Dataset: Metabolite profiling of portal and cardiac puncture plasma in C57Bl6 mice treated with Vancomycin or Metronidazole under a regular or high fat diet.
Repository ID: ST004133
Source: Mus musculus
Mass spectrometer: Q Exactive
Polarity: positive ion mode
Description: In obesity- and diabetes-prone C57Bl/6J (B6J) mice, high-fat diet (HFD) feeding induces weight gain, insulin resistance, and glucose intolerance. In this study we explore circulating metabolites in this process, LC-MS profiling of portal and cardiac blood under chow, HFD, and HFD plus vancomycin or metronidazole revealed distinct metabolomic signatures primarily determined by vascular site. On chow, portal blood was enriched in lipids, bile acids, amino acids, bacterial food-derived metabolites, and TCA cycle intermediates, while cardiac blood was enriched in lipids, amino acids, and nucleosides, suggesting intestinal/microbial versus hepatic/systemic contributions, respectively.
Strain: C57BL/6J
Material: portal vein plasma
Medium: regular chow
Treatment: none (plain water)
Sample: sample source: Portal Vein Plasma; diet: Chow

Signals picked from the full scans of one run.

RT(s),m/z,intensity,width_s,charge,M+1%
374,160.142,2.2e6,3,-,-
374,78.045,1.7e6,2,-,-
375,331.066,1.1e6,4,-,-
375,533.483,7.7e5,2,-,-
375,91.053,9.8e5,2,-,-
375,144.080,2.3e6,1,-,-
375,160.084,5.5e5,3,-,-
376,126.065,9.5e5,3,-,-
376,454.075,2.3e6,2,-,-
376,204.096,1.2e6,1,-,-
376,171.148,1.2e6,9,-,-
377,127.021,1.7e6,3,-,-
377,376.048,1.8e6,2,-,-
377,501.063,1.8e6,2,-,-
377,130.158,1.0e6,7,-,-
377,626.075,9.5e5,2,-,-
377,127.018,7.2e5,4,-,-
377,333.124,4.8e5,3,-,-
377,108.011,1.9e6,4,-,-
377,523.045,7.0e5,3,-,-
377,198.184,5.2e5,19,-,-
377,309.178,4.3e5,3,-,-
378,398.030,1.4e6,3,-,-
378,81.017,1.1e6,17,-,-
378,216.084,7.3e5,22,-,-
378,466.326,4.1e5,2,-,-
378,773.069,3.7e5,2,-,-
378,167.047,1.9e6,3,-,-
378,221.090,1.0e6,3,-,-
378,151.096,6.5e5,16,-,-
378,273.016,6.2e5,2,-,-
378,112.050,4.0e5,2,-,-
378,83.060,5.4e5,17,-,-
378,149.999,4.4e5,3,-,-
378,143.048,4.0e5,3,-,-
378,140.999,3.7e5,4,-,-
378,300.199,2.3e5,11,-,-
378,319.109,4.3e5,2,-,-
378,122.096,3.7e5,7,-,-
378,100.111,2.7e5,2,-,-
379,80.024,4.1e5,17,-,-
379,391.281,3.0e5,17,-,-
379,467.294,2.2e5,3,-,-
379,123.091,2.2e5,10,-,-
379,204.020,1.7e5,2,-,-
379,189.029,1.7e5,2,-,-
379,169.985,8.1e5,4,-,-
379,286.272,5.7e5,3,-,-
379,124.086,5.0e5,18,-,-
379,219.075,2.4e5,3,-,-
379,196.153,2.2e5,5,-,-
379,502.290,2.0e6,3,1,30
380,163.132,7.1e5,19,-,-
380,239.147,4.5e5,17,-,-
380,240.179,3.2e5,5,-,-
380,199.041,1.7e5,3,-,-
380,284.205,1.7e5,4,-,-
380,146.979,4.9e5,6,-,-
380,257.093,3.0e5,3,-,-
380,139.122,2.9e5,8,-,-
380,218.063,2.3e5,3,-,-
380,510.353,2.0e5,2,-,-
380,195.122,1.1e6,18,-,-
380,141.065,2.2e5,3,-,-
380,111.091,1.9e5,5,-,-
380,132.101,3.5e5,5,-,-
380,145.169,2.2e5,10,-,-
380,230.063,1.7e5,4,-,-
381,438.295,4.1e5,3,1,30
381,457.310,2.8e5,3,-,-
381,307.097,2.4e5,3,-,-
381,256.174,2.0e5,9,-,-
381,476.303,1.3e6,4,-,-
381,327.065,1.2e6,4,1,11
381,173.164,6.6e5,3,-,-
381,75.099,3.1e5,10,-,-
381,87.055,2.5e5,5,-,-
381,142.158,2.3e5,3,-,-
381,605.918,1.6e5,3,2,77
381,90.976,2.1e5,3,-,-
381,143.081,1.9e5,3,-,-
382,423.268,1.0e6,3,1,22
382,365.103,9.6e5,7,1,14
382,173.077,3.1e5,9,-,-
382,477.307,2.9e5,3,-,-
382,325.110,2.0e5,6,-,-
382,130.060,1.9e5,4,-,-
382,349.119,1.8e5,2,-,-
382,140.999,3.2e5,16,-,-
382,217.103,2.9e5,8,-,-
382,548.272,2.4e5,3,1,17
382,275.169,1.7e5,3,-,-
382,508.337,1.6e5,3,-,-
382,183.068,4.3e5,3,-,-
382,265.080,2.7e5,3,-,-
383,360.147,6.0e5,7,-,-
383,255.078,2.5e5,3,-,-
383,324.087,2.2e5,3,-,-
383,100.075,1.8e5,12,-,-
383,560.324,1.3e6,6,1,28
383,175.086,9.9e5,3,1,11
383,204.039,6.0e5,6,-,-
383,191.081,4.0e5,3,1,20
383,221.090,8.6e5,3,1,14
383,544.166,5.9e5,4,1,28
383,455.330,1.7e5,3,-,-
384,138.091,7.4e5,3,-,-
384,103.053,2.7e5,3,-,-
384,296.093,2.2e5,2,-,-
384,427.074,1.9e5,2,-,-
384,604.141,2.6e6,3,1,29
384,226.052,2.6e6,5,1,13
384,504.304,6.4e5,3,1,39
384,565.279,5.0e5,4,1,37
384,220.062,1.7e5,4,-,-
384,502.290,1.9e6,3,1,29
384,121.064,1.3e6,3,1,8
384,626.122,5.7e5,3,1,29
384,126.065,3.0e5,3,-,-
384,167.015,2.2e5,5,-,-
384,524.272,1.9e5,2,-,-
384,425.078,1.9e6,4,1,20
384,173.200,1.9e5,8,-,-
385,496.373,1.7e5,2,-,-
385,480.306,2.7e6,3,1,25
385,122.096,3.2e5,10,-,-
385,234.147,1.8e5,2,-,-
385,316.209,1.7e5,3,-,-
385,615.131,1.7e5,2,-,-
385,246.015,9.3e5,6,1,8
385,244.225,2.8e5,3,1,17
385,261.129,1.9e5,2,-,-
385,128.081,2.0e5,2,-,-
385,258.190,1.8e5,3,-,-
385,80.020,1.7e5,1,-,-
385,207.146,1.7e5,2,-,-
386,468.305,2.7e5,3,-,-
386,272.231,3.1e5,3,-,-
386,116.106,2.2e5,15,-,-
386,308.192,1.9e5,3,-,-
386,447.060,1.7e5,5,-,-
387,264.050,8.3e5,3,-,-
387,315.135,6.6e5,3,1,19
387,500.273,4.1e5,9,1,34
387,184.063,2.9e5,5,-,-
387,277.174,4.0e5,3,1,15
387,285.288,2.2e5,3,-,-
388,441.279,5.5e5,3,1,25
388,385.376,3.7e5,3,1,25
388,476.271,7.6e5,3,1,31
388,315.226,1.6e5,3,-,-
388,121.083,1.8e5,1,-,-
388,639.331,7.3e5,3,1,39
388,762.459,6.7e5,2,1,37
388,205.047,2.1e5,7,-,-
388,468.342,2.0e5,2,-,-
389,120.080,1.6e6,4,1,10
389,77.293,3.6e5,3,-,-
389,661.313,2.1e5,2,1,46
389,443.294,1.9e6,4,1,23
389,617.349,7.7e5,2,1,29
389,430.308,4.9e5,6,-,-
389,114.091,2.1e5,13,-,-
389,353.142,9.1e5,4,1,19
389,126.054,1.7e5,5,-,-
389,90.274,2.5e5,2,-,-
390,409.288,2.1e6,6,1,22
390,264.194,3.0e5,3,-,-
390,394.182,1.0e6,6,1,18
390,156.137,3.0e5,4,-,-
390,367.267,1.9e5,2,-,-
390,366.099,1.8e5,4,-,-
391,449.282,1.9e6,5,1,25
391,106.823,3.6e5,5,-,-
391,171.185,4.5e5,19,-,-
391,396.179,2.7e5,6,-,-
391,254.196,1.9e5,5,-,-
391,100.111,1.1e6,3,1,8
391,101.070,7.7e5,19,-,-
391,272.206,8.8e5,5,-,-
391,156.101,5.3e5,4,-,-
391,146.153,3.4e5,3,-,-
391,173.077,3.1e5,4,-,-
391,87.055,1.9e5,5,-,-
391,193.149,1.7e5,1,-,-
391,162.075,1.6e5,6,-,-
392,102.127,1.5e6,16,1,10
392,214.154,5.2e5,5,2,36
392,128.106,5.0e5,5,-,-
392,90.976,4.7e5,7,-,-
392,204.040,2.1e5,3,-,-
392,204.058,2.1e5,3,-,-
392,115.069,1.3e6,1,-,-
392,143.153,2.1e5,4,-,-
392,217.103,1.8e5,6,-,-
393,399.305,9.1e5,3,1,24
393,114.060,3.5e5,2,-,-
393,123.091,1.8e5,4,-,-
393,114.091,1.7e5,4,-,-
393,200.073,5.0e5,3,-,-
393,145.169,2.1e5,6,-,-
393,167.153,1.9e5,9,-,-
393,201.068,6.2e5,3,1,11
394,473.208,1.8e5,3,1,15
394,249.105,2.0e6,3,-,-
394,289.045,4.4e5,3,-,-
394,160.132,2.6e5,3,-,-
394,158.153,3.6e5,3,-,-
394,291.043,2.2e5,3,-,-
395,115.063,1.1e6,3,1,6
395,467.241,8.1e5,2,1,27
395,86.071,5.7e5,3,-,-
395,790.566,2.2e6,3,1,52
395,489.222,1.5e6,3,1,25
395,790.603,1.1e6,3,1,55
395,376.164,9.5e5,3,1,18
395,520.330,8.4e5,4,1,29
395,228.121,2.2e5,2,-,-
395,250.109,1.8e5,3,-,-
395,411.305,1.9e5,2,-,-
396,766.568,1.6e6,3,1,46
396,340.282,1.9e5,3,-,-
396,604.350,8.6e5,5,1,31
396,415.300,6.1e5,3,1,21
396,764.551,3.2e5,4,1,50
396,766.603,2.5e5,3,1,56
396,130.097,1.9e5,2,-,-
397,89.617,3.5e5,3,-,-
397,89.615,2.5e5,3,-,-
397,87.060,2.1e5,1,-,-
397,86.948,8.5e5,1,-,-
398,794.597,2.2e6,5,1,46
398,796.576,1.8e6,3,-,-
398,86.949,1.5e6,1,-,-
398,427.386,3.1e5,3,1,26
398,792.582,2.0e6,3,1,54
398,146.092,6.1e5,4,1,5
398,272.256,1.7e5,5,1,12
398,87.171,2.3e5,1,1,11
399,797.580,9.0e5,3,-,-
399,796.612,8.8e5,4,1,41
399,794.560,5.6e5,4,1,51
399,157.075,1.6e5,4,-,-
399,792.545,6.4e5,3,1,54
399,86.726,6.2e5,1,-,-
399,87.061,1.8e6,3,1,2
399,87.060,1.4e6,2,1,3
399,159.091,5.2e5,3,-,-
399,195.638,3.1e5,3,-,-
399,86.726,7.3e5,2,-,-
399,428.371,6.2e5,3,1,30
399,146.059,1.8e5,3,-,-
400,778.531,7.0e5,3,1,45
400,87.508,5.5e5,1,-,-
400,86.724,4.9e5,3,-,-
400,798.591,6.2e5,4,1,46
400,87.172,4.9e5,2,-,-
400,768.546,4.9e5,3,1,53
400,234.068,2.8e5,3,-,-
400,742.569,6.3e5,3,1,63
401,426.355,8.5e5,3,1,29
401,380.253,1.8e5,6,-,-
401,87.174,1.9e6,3,-,-
401,87.172,1.2e6,3,-,-
401,87.285,8.8e5,3,-,-
401,87.619,4.4e5,3,-,-
401,301.119,1.9e5,3,-,-
402,87.508,2.4e6,3,-,-
402,84.282,1.1e6,1,-,-
402,196.646,5.6e5,2,-,-
402,770.596,5.3e5,5,-,-
402,196.897,2.0e5,3,-,-
402,787.498,1.6e5,2,-,-
402,773.616,2.2e5,5,-,-
402,755.534,2.1e5,2,-,-
402,770.561,1.2e6,4,1,53
402,84.393,1.1e6,1,-,-
402,787.520,5.3e5,3,-,-
402,117.065,4.0e5,3,-,-
402,209.091,3.3e5,4,-,-
402,85.840,1.9e5,2,-,-
403,771.600,2.4e5,5,-,-
403,193.095,1.8e5,1,-,-
403,160.144,1.6e5,6,-,-
403,399.355,1.9e5,2,-,-
403,84.505,5.0e5,2,-,-
403,759.623,7.1e5,5,-,-
404,84.059,2.3e5,6,-,-
404,84.729,1.8e5,4,-,-
404,270.216,2.1e5,4,-,-
405,184.072,1.3e6,12,-,-
405,189.639,8.0e5,5,-,-
405,84.507,2.1e6,4,-,-
405,84.619,1.0e6,5,-,-
405,84.617,4.9e5,6,-,-
405,189.889,3.0e5,5,-,-
405,84.730,1.8e5,2,-,-
406,769.551,2.2e5,4,2,120
406,424.339,1.7e5,3,-,-
406,744.584,2.1e6,3,1,52
406,425.284,2.0e5,2,-,-
406,774.629,2.1e5,4,1,39
406,382.269,1.7e5,2,-,-
406,746.562,1.7e6,3,1,44
406,400.339,1.6e6,3,1,28
407,746.599,2.8e6,3,1,48
407,81.393,2.8e5,3,-,-
407,398.324,2.1e5,3,-,-
407,427.300,2.7e5,11,-,-
407,187.021,1.9e5,14,-,-
407,413.799,1.7e5,2,2,49
407,718.568,6.2e5,3,1,48
407,764.599,5.2e5,3,1,21
407,754.530,4.4e5,3,1,40
407,716.553,4.2e5,2,1,43
407,309.179,3.1e5,7,1,26
407,159.095,2.7e5,3,-,-
407,768.580,2.0e5,3,-,-
407,767.533,1.7e5,1,-,-
407,81.617,9.1e5,3,-,-
407,564.355,6.3e5,3,1,25
407,81.615,6.1e5,3,-,-
407,81.728,3.4e5,3,-,-
407,768.543,2.4e5,4,-,-
407,690.537,2.3e5,2,1,41
407,81.727,2.0e5,3,-,-
408,720.548,7.4e5,3,1,51
408,781.045,2.8e5,3,1,69
408,774.557,2.6e5,3,1,50
408,704.516,2.1e5,3,-,-
408,246.077,2.0e5,7,-,-
408,720.583,1.5e6,4,1,45
409,648.375,1.2e6,4,1,34
409,88.075,3.3e5,4,-,-
409,406.188,1.7e5,2,-,-
409,706.532,1.7e6,3,1,43
409,301.283,4.8e5,4,1,24
409,653.330,1.9e5,4,-,-
409,128.130,9.1e5,1,-,-
409,166.077,3.0e5,4,-,-
409,191.080,2.8e5,5,-,-
409,213.062,1.7e5,4,-,-
409,371.324,3.4e5,4,-,-
409,193.096,2.8e5,4,1,10
409,393.306,2.7e5,3,-,-
409,252.180,2.0e5,3,-,-
410,272.206,5.0e5,3,1,11
410,728.515,1.8e5,3,1,55
410,144.981,9.0e5,3,1,8
410,347.140,6.8e5,3,-,-
410,692.552,1.7e5,4,1,51
410,127.124,7.6e5,1,-,-
410,101.070,6.8e5,5,-,-
410,369.122,2.9e5,3,1,23
410,221.091,2.8e5,3,1,11
410,118.064,2.4e5,12,-,-
411,149.059,7.4e5,3,-,-
411,163.132,6.7e5,37,-,-
411,114.066,3.4e5,12,-,-
411,103.054,2.4e5,3,-,-
411,250.178,1.8e5,4,1,15
411,210.049,2.3e6,3,1,11
411,131.048,5.3e5,3,1,11
411,167.083,3.2e5,3,-,-
411,190.085,2.9e5,3,-,-
411,397.108,2.1e5,3,-,-
411,776.571,2.1e5,4,1,46
411,172.123,1.8e5,3,-,-
411,127.124,1.0e6,2,1,15
411,188.067,2.1e5,3,-,-
411,405.158,1.7e5,2,-,-
411,187.125,1.7e5,11,-,-
412,352.068,3.7e5,4,1,8
412,151.096,3.4e5,34,-,-
412,218.099,9.5e5,4,1,11
412,141.000,2.7e5,15,-,-
412,157.109,1.8e5,3,-,-
412,372.308,3.7e5,3,1,26
412,370.293,1.7e5,3,1,13
412,130.158,5.0e5,5,1,12
412,116.143,2.0e5,4,-,-
413,101.070,8.6e5,2,-,-
413,88.112,5.6e5,4,1,7
413,171.148,1.6e6,1,-,-
413,139.122,2.5e5,7,1,12
414,145.169,2.4e5,11,-,-
414,240.179,1.7e5,9,-,-
414,100.111,2.0e5,8,-,-
414,87.055,1.6e5,6,-,-
414,130.097,5.1e5,4,1,6
414,143.153,4.2e5,11,-,-
414,139.122,2.5e5,5,-,-
415,101.070,9.1e5,5,-,-
415,128.081,8.8e5,2,1,6
415,195.122,5.9e5,35,1,10
415,83.060,3.3e5,18,-,-
415,173.200,2.5e5,10,1,13
415,286.221,4.6e5,4,1,13
415,124.086,3.9e5,11,-,-
416,72.080,5.8e5,1,-,-
